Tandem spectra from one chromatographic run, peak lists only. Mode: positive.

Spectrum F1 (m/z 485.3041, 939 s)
strong (>30%): 467.196 425.213 468.303
medium (5-30%): 427.099 397.328 355.158 359.290 295.255 411.288 476.957 353.183 399.985 297.124 383.374 426.277 281.092 403.037 325.195 311.246 395.251 449.222 255.135

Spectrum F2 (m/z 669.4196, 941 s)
strong (>30%): 611.500 651.395
medium (5-30%): 609.354 539.320 660.549 584.198 652.483 369.415 449.354 581.427 639.595 613.382 568.292 427.308 585.026 465.182 606.308 625.288 548.364 633.026 641.729 453.420

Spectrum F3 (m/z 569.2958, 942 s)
strong (>30%): 457.171
medium (5-30%): 401.108 513.233

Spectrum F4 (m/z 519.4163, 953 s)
strong (>30%): 501.310 461.134 502.213
medium (5-30%): 459.062 435.140 483.335 443.361 434.223 459.838 513.820 475.211 255.279 313.273 413.358 331.347 219.130 371.242 309.261 484.323 431.205 462.015 252.996

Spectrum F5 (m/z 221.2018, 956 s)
strong (>30%): 203.102 175.127 204.059
medium (5-30%): 161.130 193.154 179.109 163.095 133.010 162.042 151.147 177.220 111.145 165.212 135.098 147.026 123.155 126.985 137.112 189.106
weak (<5%): 173.206 185.239 149.136

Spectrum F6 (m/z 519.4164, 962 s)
strong (>30%): 501.311 459.182 502.225 461.176
medium (5-30%): 475.494 399.185 434.143 431.144 455.795 483.771 511.008 369.197 389.148 437.034 363.314 219.117 387.233 413.238 445.391 477.022 229.117 253.001

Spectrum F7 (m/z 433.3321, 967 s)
strong (>30%): 275.059 289.137 401.481 141.101 127.082 85.090
medium (5-30%): 415.279 99.115 307.140 293.082 149.027 416.267 373.150 320.862
weak (<5%): 391.295 377.278 375.159 345.113 424.933 313.154 322.927 351.132

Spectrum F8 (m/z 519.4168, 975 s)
strong (>30%): 501.333 459.258
medium (5-30%): 461.167 502.300 483.255 475.288 435.078 460.143 415.158 431.275 375.036 434.108 443.279 387.251 389.321 437.109 399.053 385.113 343.162 403.115 327.103 280.888

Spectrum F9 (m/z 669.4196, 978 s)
strong (>30%): 611.399
medium (5-30%): 613.279 651.213 587.581 609.291 606.346 483.371 427.343
weak (<5%): 652.514 584.241 467.958 379.031 307.244 428.356 569.023 305.355 463.525 579.512 355.105 507.600 564.986 624.985

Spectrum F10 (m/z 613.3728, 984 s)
strong (>30%): 501.248 500.245
medium (5-30%): 557.311 445.185 444.182 556.309 499.242
weak (<5%): 613.374

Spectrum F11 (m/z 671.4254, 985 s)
strong (>30%): 559.294 612.506 541.235 611.374 653.143 615.399
medium (5-30%): 487.412 613.399 431.172 653.959 485.299 583.321 503.205 654.658 553.152 375.316 586.172 639.498 557.307 597.177 627.108 429.122

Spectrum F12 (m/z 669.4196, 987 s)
strong (>30%): 611.415
medium (5-30%): 609.292 651.303 660.499 539.409 537.256 571.401 523.472 625.460 565.221 353.334 637.554 407.321 223.163 612.165 479.191 583.909 313.303 593.348 309.326 369.337 595.329

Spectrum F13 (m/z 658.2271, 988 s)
strong (>30%): 237.080 239.077 238.081
medium (5-30%): 163.061 311.099
weak (<5%): 313.097 312.100

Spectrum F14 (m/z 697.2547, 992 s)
strong (>30%): 679.330 637.195 680.328 638.516 599.562 639.413
medium (5-30%): 567.356 615.330 653.482 612.597 661.332 623.449 621.407 437.239 598.652 652.704 511.237 670.947 311.383 469.398 453.303 651.541

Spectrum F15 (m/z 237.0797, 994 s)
strong (>30%): 219.135 104.099
medium (5-30%): 178.973 138.097 220.060 177.231 218.139 137.022
weak (<5%): 195.171 123.136 141.058 133.028 127.082 73.100 149.138 175.149 124.995 171.960 165.160

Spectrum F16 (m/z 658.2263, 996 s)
strong (>30%): 237.080 239.077
medium (5-30%): 238.081 163.061 311.099
weak (<5%): 313.097 312.099

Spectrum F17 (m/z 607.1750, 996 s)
strong (>30%): 163.061 237.080
medium (5-30%): 281.052 311.099 225.044 299.062 149.045 181.072 495.268 221.085 207.033 341.019 199.170
weak (<5%): 147.066 241.038 297.047 359.030 385.118 355.071 227.202 439.208 223.028

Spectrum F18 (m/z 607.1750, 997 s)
strong (>30%): 237.047 385.119 311.115 163.064 551.391
medium (5-30%): 589.418 547.247 133.083 588.536
weak (<5%): 549.283 281.088 429.076 546.579 207.139 495.407 571.186 149.119 590.409 181.031 223.072 522.112 503.177

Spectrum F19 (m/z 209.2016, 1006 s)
strong (>30%): 191.034 182.172 149.008 166.976
medium (5-30%): 139.146 152.142 100.093 192.181 163.072 151.015 124.117 181.120
weak (<5%): 135.166 123.088 126.133 111.076 173.222 150.118 125.089 206.245 113.065

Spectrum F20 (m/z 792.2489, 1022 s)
strong (>30%): 743.072
medium (5-30%): 505.111 757.241 504.135 431.120 503.165 521.148 184.067 430.232 447.134 429.154 774.693 281.119 373.181 727.235 371.169
weak (<5%): 355.110 446.132 760.736 357.174 372.129 741.593

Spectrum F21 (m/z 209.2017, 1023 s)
strong (>30%): 191.039 149.016 182.196 166.958
medium (5-30%): 139.140 152.150 192.116 151.118 113.110 181.185
weak (<5%): 206.247 163.069 125.053 81.065 133.155 121.093

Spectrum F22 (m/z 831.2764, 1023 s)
strong (>30%): 184.074
medium (5-30%): 652.470 711.539 528.478 647.490 300.788
weak (<5%): 294.269 433.176 543.362 128.088 512.007 117.004 626.310 91.041 617.988 824.988 262.088 106.118 179.015 277.723

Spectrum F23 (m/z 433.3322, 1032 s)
strong (>30%): 275.072 289.061 141.078 127.093
medium (5-30%): 148.982 293.098 415.150 416.288 99.047 307.123 373.072 320.886 375.188
weak (<5%): 322.927 345.197 287.174 389.173 397.089 210.851 391.322 348.141 285.108

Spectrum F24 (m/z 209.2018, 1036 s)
strong (>30%): 191.082 149.010 167.069
medium (5-30%): 139.140 153.199 192.157 124.142 121.121
weak (<5%): 181.218 111.118 135.166 137.125 109.123 149.921 138.121

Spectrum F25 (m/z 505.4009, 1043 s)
strong (>30%): 505.395 496.803 487.407
medium (5-30%): 497.532 488.385 445.187 447.315 371.317 459.497 449.378 446.144
weak (<5%): 359.071 357.316 473.250 385.358 353.236 475.503 139.125 417.463 267.262 471.354 405.465

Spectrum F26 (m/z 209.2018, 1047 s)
strong (>30%): 191.063 182.205 167.052 149.030 152.128
medium (5-30%): 139.142 192.218 153.167 124.134 151.179 163.132 113.039 109.107
weak (<5%): 166.184 136.938 173.185 135.100 121.079

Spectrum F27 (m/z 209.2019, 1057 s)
strong (>30%): 191.164 149.007 167.055 182.194
medium (5-30%): 139.054 192.184 153.167 166.194 151.151 163.200 113.131 135.118
weak (<5%): 125.108 177.206 121.086 123.159 173.083 109.078 111.115

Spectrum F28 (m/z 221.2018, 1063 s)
strong (>30%): 203.121 204.157
medium (5-30%): 179.177 165.198 161.105 175.185 164.206 150.181 193.164 113.085 178.022 123.165
weak (<5%): 125.159 177.108 185.221 149.176 159.179 135.162 162.101 191.058 147.128 117.098

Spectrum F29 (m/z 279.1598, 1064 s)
strong (>30%): 149.024
medium (5-30%): 279.157

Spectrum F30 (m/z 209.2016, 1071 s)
strong (>30%): 209.204 191.049 149.009
medium (5-30%): 167.159 152.141 192.246 166.217 151.113 163.164 135.111
weak (<5%): 124.099 181.115 150.075 123.116 173.193

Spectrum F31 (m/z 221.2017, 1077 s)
strong (>30%): 203.141 204.181
medium (5-30%): 161.180 163.132 165.187 192.995 179.196 177.072 161.999 159.050 123.157
weak (<5%): 133.170 135.143 113.105 180.032 147.065 107.148

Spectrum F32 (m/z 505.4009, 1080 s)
strong (>30%): 497.098 487.428 488.322
medium (5-30%): 444.865 446.027 447.168 461.542 463.113 354.025 486.752 353.181 449.398 477.492 417.244 459.507
weak (<5%): 443.117 469.460 299.288 421.133 251.274 371.387 373.075

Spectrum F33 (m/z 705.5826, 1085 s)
strong (>30%): 184.023
medium (5-30%): 185.028 687.597 186.024
weak (<5%): 686.628

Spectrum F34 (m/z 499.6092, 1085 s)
strong (>30%): 499.610
medium (5-30%): 91.054 181.102 121.087
weak (<5%): 107.072

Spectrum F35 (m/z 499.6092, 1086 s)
strong (>30%): 499.696 498.947

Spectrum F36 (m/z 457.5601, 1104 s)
strong (>30%): 121.026
weak (<5%): 439.255 301.710

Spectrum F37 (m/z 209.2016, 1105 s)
strong (>30%): 191.113 182.229 149.028 167.091
medium (5-30%): 139.139 152.158 153.057 100.105 163.175
weak (<5%): 135.106 113.146 123.123 121.103

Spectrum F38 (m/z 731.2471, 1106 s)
strong (>30%): 184.074
medium (5-30%): 237.080 185.078 238.081

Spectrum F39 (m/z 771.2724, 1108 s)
strong (>30%): 711.447 712.452
weak (<5%): 587.510 184.055

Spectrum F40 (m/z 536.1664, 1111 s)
strong (>30%): 281.052 299.063 149.045 415.038
medium (5-30%): 344.978 147.066 341.019 221.085 326.967 223.065 359.030
weak (<5%): 167.056 225.044 239.096 355.071

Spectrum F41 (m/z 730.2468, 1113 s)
strong (>30%): 681.168
medium (5-30%): 237.044 184.059

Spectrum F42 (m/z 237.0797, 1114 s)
strong (>30%): 219.236
medium (5-30%): 179.178 195.240 177.148 163.155 191.244 161.210 123.119
weak (<5%): 151.191 181.210 159.023 222.226

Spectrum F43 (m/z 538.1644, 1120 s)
strong (>30%): 417.036 283.049 281.052 149.045 301.060 299.062 282.052 300.063
medium (5-30%): 151.042 147.066 328.964 346.975 361.028 343.016 415.041 221.085 416.042 223.067 150.044 223.080 167.057 342.021

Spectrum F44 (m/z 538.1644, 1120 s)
strong (>30%): 521.087 505.042
medium (5-30%): 283.005 281.028
weak (<5%): 282.007 519.735 298.966

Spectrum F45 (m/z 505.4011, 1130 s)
strong (>30%): 505.396 496.718 487.515
medium (5-30%): 497.385 488.363 447.111 417.310 430.861 343.049 418.208 429.426 333.230
weak (<5%): 459.406 385.271 470.060 445.228 277.114 357.139 318.703 461.192 411.197 375.394

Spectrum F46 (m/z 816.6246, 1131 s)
strong (>30%): 799.658 675.619 502.401 631.555
medium (5-30%): 758.635 757.580 478.377 780.542 798.813 781.634 756.583 184.085 797.772 731.410
weak (<5%): 504.484 796.647 786.911 785.975 754.590 547.431 633.555 385.252

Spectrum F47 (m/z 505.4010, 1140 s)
strong (>30%): 505.396 487.438 496.880
medium (5-30%): 497.486 488.401 445.241 469.280 447.177 448.295 421.064 405.261
weak (<5%): 443.169 446.286 385.267 449.200 477.515 344.884 317.863 470.220 417.272 357.273 407.384

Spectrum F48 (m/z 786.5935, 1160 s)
strong (>30%): 184.017
medium (5-30%): 185.015 185.997 786.604 727.464

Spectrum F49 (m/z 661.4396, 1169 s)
strong (>30%): 605.378 549.315 661.440
medium (5-30%): 493.252

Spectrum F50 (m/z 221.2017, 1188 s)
strong (>30%): 203.123
medium (5-30%): 204.187 193.217 163.203 161.137 179.185 175.128 178.123 185.226 113.143 124.150
weak (<5%): 123.143 162.095 165.129 136.152 149.172 159.170 121.121 133.094 151.182

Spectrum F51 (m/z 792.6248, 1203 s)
strong (>30%): 184.074 104.107
medium (5-30%): 478.331 262.253 651.535 774.574
weak (<5%): 125.001 294.081 657.099 674.493 239.882 561.782 729.421 184.868 145.038 380.836 553.951 216.745 451.841 370.691

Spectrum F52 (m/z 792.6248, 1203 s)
strong (>30%): 651.574 774.697 478.377
medium (5-30%): 734.625 663.950 733.623 184.090 612.823 664.726 756.667
weak (<5%): 262.146 774.064 775.603 630.852 757.739 639.157 762.923 652.483 772.716 479.513

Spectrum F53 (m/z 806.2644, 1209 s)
strong (>30%): 237.080
medium (5-30%): 238.081 239.077 311.099
weak (<5%): 313.096 163.061 223.065 312.100

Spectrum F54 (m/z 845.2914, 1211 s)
strong (>30%): 784.636 504.415 785.651 774.541 760.652 478.429
medium (5-30%): 505.373 815.202 588.335 506.431 479.414 578.605 587.439 786.658 798.626 480.386 787.811 577.466 309.301 562.482 789.430 589.398

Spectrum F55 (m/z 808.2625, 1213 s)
strong (>30%): 237.080 239.077 238.081
medium (5-30%): 240.077 264.270 146.983 265.274
weak (<5%): 184.075 313.094 625.519 241.071 163.061 603.536 312.099 504.354 400.810 171.113

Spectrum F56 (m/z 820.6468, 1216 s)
strong (>30%): 184.074
medium (5-30%): 146.982 577.521 599.504 478.331 504.347 798.537 602.318
weak (<5%): 739.466 723.495 282.040 576.293 782.563

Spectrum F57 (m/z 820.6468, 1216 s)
strong (>30%): 782.660 783.650
medium (5-30%): 762.765 761.644 184.041
weak (<5%): 803.809 749.490 504.508

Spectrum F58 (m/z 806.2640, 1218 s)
strong (>30%): 237.080 239.077
medium (5-30%): 238.081 311.099
weak (<5%): 264.270 184.074 312.100 313.095 163.061

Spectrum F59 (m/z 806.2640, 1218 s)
strong (>30%): 757.279
medium (5-30%): 756.367 237.067
weak (<5%): 239.100 238.055 626.696 776.454

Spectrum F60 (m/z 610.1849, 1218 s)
strong (>30%): 355.071 221.085
medium (5-30%): 285.011 281.052 400.986 149.045 299.063 267.000 415.038 239.096
weak (<5%): 147.066 418.997 344.978 326.967 489.058 225.044

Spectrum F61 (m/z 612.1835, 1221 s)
strong (>30%): 357.069 355.071 221.085 356.072
medium (5-30%): 149.045 285.011 402.984 287.008 281.052 283.049 223.081 267.000 268.997 239.095 299.063 417.035 286.011 222.085 301.060 147.066 282.053 400.985

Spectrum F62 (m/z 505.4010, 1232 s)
strong (>30%): 505.405 496.931 447.305
medium (5-30%): 487.365 488.366 449.451 424.850 364.396 417.242
weak (<5%): 489.191 446.342 445.307 469.294 474.775 375.298 476.458 475.473 393.235 431.528 481.024 253.252 197.093

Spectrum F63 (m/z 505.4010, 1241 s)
strong (>30%): 497.107 447.423 487.351 488.346
medium (5-30%): 444.786 364.289 446.740 470.456 469.384 445.405 449.395 475.549 385.239 489.226 411.427 370.766 459.437
weak (<5%): 421.383 477.397 398.463 343.727 353.117

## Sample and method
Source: Homo sapiens
Mass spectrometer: LTQ Velos ETD
Preparation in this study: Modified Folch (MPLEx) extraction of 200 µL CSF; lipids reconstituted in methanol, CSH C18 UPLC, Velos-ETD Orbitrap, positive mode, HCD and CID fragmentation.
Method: lipidomics LC-MS/MS positive mode
Material: cerebrospinal fluid
Clinical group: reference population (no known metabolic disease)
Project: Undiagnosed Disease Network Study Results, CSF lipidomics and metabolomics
